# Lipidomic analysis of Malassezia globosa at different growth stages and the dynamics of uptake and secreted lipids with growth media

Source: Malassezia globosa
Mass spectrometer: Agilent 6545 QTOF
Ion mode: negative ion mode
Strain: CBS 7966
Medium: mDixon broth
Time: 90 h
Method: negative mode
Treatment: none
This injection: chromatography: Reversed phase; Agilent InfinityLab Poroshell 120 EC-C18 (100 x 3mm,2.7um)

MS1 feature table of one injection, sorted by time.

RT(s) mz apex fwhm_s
1329 490.314 9.5e2 2
1329 559.324 8.7e2 7
1329 161.004 8.6e2 5
1330 1910.451 8.8e2 5
1331 1057.725 9.5e2 6
1332 1057.225 9.9e2 6
1332 248.972 8.8e2 14
1332 443.320 8.4e2 6
1332 472.385 1.1e3 9
1334 157.016 1.1e3 3
1334 339.328 9.8e2 2
1335 248.961 8.7e2 8
1336 713.622 9.6e2 8
1337 487.354 1.5e3 3
1337 415.309 1.4e3 2
1337 219.028 1.2e3 2
1337 175.873 9.9e2 6
1338 116.920 9.5e2 6
1338 415.322 1.2e3 3
1338 448.315 8.9e2 7
1339 559.314 1.4e3 7
1339 556.372 9.9e2 3
1339 309.175 8.4e2 7
1339 218.031 8.5e2 3
1340 415.317 1.5e3 7
1340 381.233 1.3e3 3
1340 216.016 1.1e3 2
1340 186.957 9.9e2 2
1340 490.319 9.0e2 8
1341 501.308 1.3e3 3
1341 413.309 1.0e3 6
1341 257.937 8.8e2 3
1342 255.233 9.7e2 5
1343 234.026 8.5e2 8
1343 189.022 9.4e2 2
1344 490.311 9.8e2 2
1344 1715.370 1.7e3 6
1344 297.153 1.3e3 2
1345 297.048 1.7e3 7
1345 371.067 1.2e3 4
1346 415.310 1.5e3 6
1346 458.318 8.7e2 8
1346 157.013 1.2e3 13
1347 462.313 1.0e3 24
1347 544.318 8.7e2 4
1347 161.004 8.6e2 11
1349 415.321 1.6e3 4
1349 340.205 1.1e3 5
1349 559.328 8.4e2 17
1349 1036.995 8.9e2 12
1349 1604.380 1.3e3 3
1351 532.319 1.1e3 3
1352 128.001 1.3e3 2
1352 490.317 9.3e2 17
1353 297.154 1.0e3 7
1353 162.007 1.1e3 18
1353 824.630 9.0e2 5
1353 335.012 8.6e2 4
1354 118.996 1.3e3 4
1354 157.011 1.0e3 3
1354 755.625 1.7e3 64
1355 825.630 1.1e3 23
1355 142.925 1.1e3 6
1356 163.004 1.3e3 6
1356 769.621 8.5e2 13
1356 160.008 9.5e2 3
1356 219.029 9.1e2 5
1356 157.015 1.0e3 2
1357 265.148 1.3e3 4
1357 559.312 9.2e2 8
1358 593.132 1.2e3 7
1358 248.961 8.8e2 6
1358 1983.470 9.5e2 7
1358 139.007 1.6e3 4
1358 558.329 9.3e2 3
1358 129.001 8.8e2 2
1359 218.031 8.4e2 5
1359 175.003 1.4e3 4
1359 204.017 1.2e3 23
1359 136.892 9.5e2 14
1360 413.310 1.9e3 10
1360 275.058 1.0e3 3
1360 475.314 9.7e2 7
1360 272.984 8.4e2 9
1361 133.010 1.8e3 2
1361 313.218 1.7e3 9
1361 157.013 1.4e3 19
1361 557.369 1.1e3 10
1361 173.061 9.7e2 8
1361 149.008 8.7e2 16
1361 242.178 8.6e2 3
1361 510.319 8.5e2 9
1361 115.002 1.8e3 5
1361 144.052 1.7e3 3
1361 224.029 1.3e3 6
1361 289.059 1.2e3 4
1361 177.001 1.0e3 4
1361 543.442 9.8e2 3
1361 1455.337 9.4e2 5
1361 185.010 8.5e2 6
1362 412.313 1.7e3 8
1362 429.303 1.7e3 10
1362 399.313 1.6e3 10
1362 203.000 1.4e3 12
1362 314.079 1.2e3 4
1362 202.002 1.1e3 7
1362 161.004 8.5e2 11
1362 500.365 1.9e3 8
1362 217.054 1.5e3 6
1362 201.056 1.4e3 4
1362 298.048 1.3e3 3
1362 114.005 1.1e3 11
1362 166.042 1.1e3 4
1362 1528.356 9.6e2 6
1362 225.026 9.2e2 6
1362 371.067 1.9e3 5
1362 274.060 1.4e3 5
1362 1657.399 1.1e3 3
1363 509.318 1.8e3 6
1363 607.460 1.3e3 4
1363 261.005 1.9e3 5
1363 275.056 1.4e3 10
1363 304.051 1.2e3 8
1363 1530.354 1.1e3 7
1363 383.318 9.7e2 5
1363 1456.332 9.4e2 6
1363 190.004 8.9e2 7
1363 104.021 1.5e3 10
1363 1601.373 1.4e3 7
1363 165.001 9.7e2 5
1363 1656.399 8.8e2 6
1364 203.016 1.5e3 7
1364 399.295 1.3e3 5
1364 260.008 1.3e3 10
1364 431.301 1.3e3 8
1364 216.054 8.5e2 4
1364 487.363 1.6e3 9
1364 713.623 1.4e3 5
1364 231.014 8.9e2 10
1365 265.052 1.1e3 8
1365 543.311 8.9e2 3
1365 414.311 1.1e3 12
1365 995.879 1.4e3 7
1365 305.048 1.0e3 10
1365 177.001 9.2e2 5
1366 461.329 1.7e3 6
1366 444.321 1.3e3 13
1366 299.260 1.3e3 2
1366 247.062 1.1e3 7
1366 471.334 1.1e3 8
1366 430.305 9.8e2 9
1366 528.453 1.2e3 3
1366 205.053 1.7e3 9
1366 414.329 1.1e3 7
1366 175.003 9.7e2 5
1366 371.262 8.9e2 9
1366 425.260 8.5e2 7
1367 462.330 9.0e2 12
1367 769.622 1.4e3 7
1367 556.372 8.7e2 6
1367 500.309 8.6e2 2
1368 415.315 1.8e3 19
1368 132.013 1.6e3 4
1368 770.624 1.1e3 5
1368 756.628 1.1e3 7
1368 559.316 9.8e2 7
1368 805.986 8.7e2 3
1369 202.019 1.1e3 3
1369 217.013 9.0e2 26
1369 721.454 9.1e2 43
1369 189.022 1.1e3 4
1370 248.961 9.0e2 3
1370 982.989 1.1e3 31
1370 543.314 1.1e3 3
1370 169.834 8.7e2 2
1372 339.329 9.0e2 10
1372 490.318 9.8e2 11
1373 218.928 1.2e3 2
1374 542.320 1.1e3 24
1374 156.014 1.1e3 3
1374 231.013 9.7e2 3
1375 186.956 9.2e2 3
1375 312.173 9.9e2 16
1375 516.324 1.7e3 27
1376 371.067 1.1e3 10
1376 128.998 1.5e3 5
1376 1794.386 9.7e2 6
1376 559.314 8.9e2 4
1377 1675.392 1.9e3 5
1377 297.048 1.5e3 8
1377 1789.389 1.5e3 6
1377 1793.386 1.3e3 7
1378 162.007 8.5e2 7
1378 157.013 1.2e3 11
1378 559.320 9.7e2 3
1378 202.999 8.6e2 6
1379 174.007 1.5e3 8
1380 143.901 1.9e3 23
1380 490.319 1.1e3 6
1381 136.892 9.4e2 4
1381 559.328 1.0e3 5
1382 116.929 1.5e3 4
1382 312.173 1.1e3 9
1383 1176.782 1.0e3 22
1383 240.061 1.0e3 5
1383 133.924 8.5e2 2
1384 313.079 1.8e3 4
1384 824.632 1.0e3 8
1384 593.132 8.7e2 17
1384 475.314 8.4e2 3
1384 165.041 1.9e3 8
1384 136.891 8.4e2 4
1385 142.925 8.8e2 10
1386 559.319 9.7e2 3
1386 558.334 8.6e2 5
1386 297.154 8.4e2 15
1386 118.000 8.4e2 8
1387 118.996 9.6e2 11
1387 531.318 1.8e3 28
1387 415.310 1.7e3 3
1387 490.316 1.2e3 6
1387 557.369 9.6e2 16
1387 128.002 1.1e3 5
1387 559.332 9.0e2 10
1388 312.173 8.8e2 11
1388 172.830 8.6e2 4
1388 443.319 8.5e2 11
1389 532.318 9.7e2 12
1389 513.328 1.0e3 16
1390 559.313 1.1e3 9
1390 572.313 8.4e2 15
1390 326.188 1.5e3 6
1390 174.007 1.3e3 3
1390 428.308 1.1e3 8
1391 475.312 9.6e2 2
1391 825.629 1.0e3 5
1391 415.316 1.5e3 4
1391 448.316 9.8e2 12
1392 163.003 1.1e3 11
1393 487.357 2.0e3 4
1393 134.865 1.9e3 2
1393 530.320 1.4e3 29
1394 157.014 1.6e3 9
1395 204.017 1.2e3 8
1395 462.314 1.1e3 14
1395 564.345 9.4e2 9
1395 414.328 8.9e2 4
1395 232.013 1.9e3 13
1395 527.450 1.8e3 9
1395 529.319 9.1e2 7
1395 313.218 1.7e3 6
1395 1675.393 1.3e3 7
1395 277.054 1.2e3 5
1395 224.029 1.2e3 13
1395 260.008 1.1e3 6
1395 298.049 1.0e3 6
1395 783.558 9.0e2 3
1396 200.060 1.4e3 6
1396 149.009 1.3e3 6
1396 201.056 1.3e3 6
1396 1455.336 1.1e3 4
1396 444.322 1.1e3 11
1396 369.302 9.8e2 7
1396 1173.761 9.1e2 6
1396 713.622 1.9e3 5
1396 431.300 1.4e3 7
1396 383.319 1.0e3 6
1396 264.055 9.3e2 6
1396 346.178 9.2e2 8
1396 275.057 1.8e3 9
1396 128.999 1.8e3 6
1396 371.067 1.7e3 7
1396 713.577 1.1e3 5
1396 1602.373 1.1e3 8
1396 118.900 8.7e2 6
1397 265.052 1.9e3 4
1397 104.021 1.9e3 5
1397 173.061 1.2e3 3
1397 165.001 1.1e3 8
1397 172.064 1.0e3 7
1397 247.062 9.5e2 6
1397 117.000 9.4e2 4
1397 133.010 1.5e3 10
1397 764.601 1.2e3 5
1397 556.356 9.3e2 2
1397 557.350 8.7e2 3
1397 289.059 1.5e3 5
1397 190.004 1.4e3 4
1397 607.461 1.3e3 5
1397 318.104 1.3e3 5
1397 502.365 1.2e3 8
1397 1680.390 1.1e3 6
1398 1176.783 1.3e3 7
1398 202.002 1.1e3 6
1398 242.177 1.1e3 5
1398 304.052 1.8e3 7
1398 261.005 1.7e3 8
1398 399.313 1.5e3 11
1398 319.100 1.3e3 4
1398 274.060 1.3e3 7
1398 272.984 1.3e3 8
1398 129.021 1.3e3 4
1398 240.061 1.2e3 7
1398 207.008 9.7e2 3
1398 543.444 9.3e2 7
1398 1676.394 1.8e3 6
1398 1043.924 1.1e3 4
1398 1604.372 9.9e2 8
1398 161.005 9.0e2 5
1398 104.001 9.0e2 6
1399 412.312 1.2e3 10
1399 217.053 1.1e3 12
1399 509.318 1.9e3 7
1399 557.365 1.0e3 6
1399 399.294 9.5e2 11
1400 205.014 1.7e3 10
1400 203.000 1.5e3 9
1400 567.381 1.2e3 8
1400 500.366 1.9e3 8
1400 114.006 1.4e3 5
1400 504.304 8.8e2 4
1401 246.064 1.1e3 10
1401 428.307 9.0e2 5
1402 414.311 1.5e3 7
1402 414.328 1.3e3 6
1402 769.623 1.3e3 9
1402 112.007 1.2e3 4
1402 203.002 1.2e3 5
1403 528.453 9.7e2 11
1403 805.985 9.3e2 7
1404 415.321 1.8e3 4
1404 448.316 9.0e2 11
1404 457.321 9.9e2 3
1405 415.308 1.6e3 3
1406 202.998 9.4e2 2
1406 518.322 8.6e2 4
1406 1863.406 1.7e3 5
1407 248.970 1.0e3 2
1408 955.971 1.4e3 4
1408 444.353 1.1e3 4
1408 240.060 1.0e3 7
1408 559.327 1.1e3 5
1408 1175.783 1.0e3 6
1409 177.000 8.8e2 3
1409 158.975 8.9e2 6
1410 559.316 1.1e3 12
1412 235.022 9.1e2 4
1412 500.310 9.5e2 7
1412 156.014 1.4e3 1
1412 129.005 1.0e3 5
1414 202.999 1.0e3 6
1414 559.322 1.0e3 10
1414 162.006 8.7e2 2
1414 572.312 1.1e3 4
1414 559.313 1.0e3 6
1414 116.920 8.8e2 2
1415 531.318 1.8e3 23
1415 339.328 8.4e2 7
1415 312.173 1.0e3 10
1416 490.322 8.8e2 3
1416 218.928 1.1e3 8
1417 415.315 1.8e3 12
1417 118.996 1.0e3 4
1417 490.309 9.9e2 3
1417 218.031 9.0e2 4
1417 186.956 9.6e2 2
1418 118.900 1.0e3 3
1418 543.316 1.4e3 19
1419 573.309 1.0e3 4
1419 128.998 1.8e3 5
1419 487.354 1.7e3 2
1419 490.316 1.3e3 7
1419 532.319 1.2e3 11
1420 157.015 1.3e3 3
1421 248.959 1.1e3 2
1421 461.330 1.1e3 5
1421 825.630 9.5e2 16
1422 142.925 1.2e3 12
1422 104.001 1.2e3 4
1423 501.308 1.1e3 20
1423 542.320 8.8e2 7
1424 747.618 1.1e3 4
1424 207.010 9.1e2 17
1424 129.001 1.8e3 3
1424 559.314 1.3e3 5
1424 444.353 8.7e2 9
1426 415.309 1.8e3 10
1426 309.175 1.0e3 3
1426 490.310 9.6e2 2
1426 431.301 1.0e3 16
1427 274.060 1.4e3 6
1427 260.008 1.4e3 8
1427 607.461 1.3e3 8
1427 172.064 1.0e3 6
1427 289.058 1.7e3 6
1428 305.048 1.9e3 6
1428 191.016 1.4e3 5
1428 242.176 1.2e3 4
1428 1678.393 1.2e3 7
1428 166.042 1.1e3 6
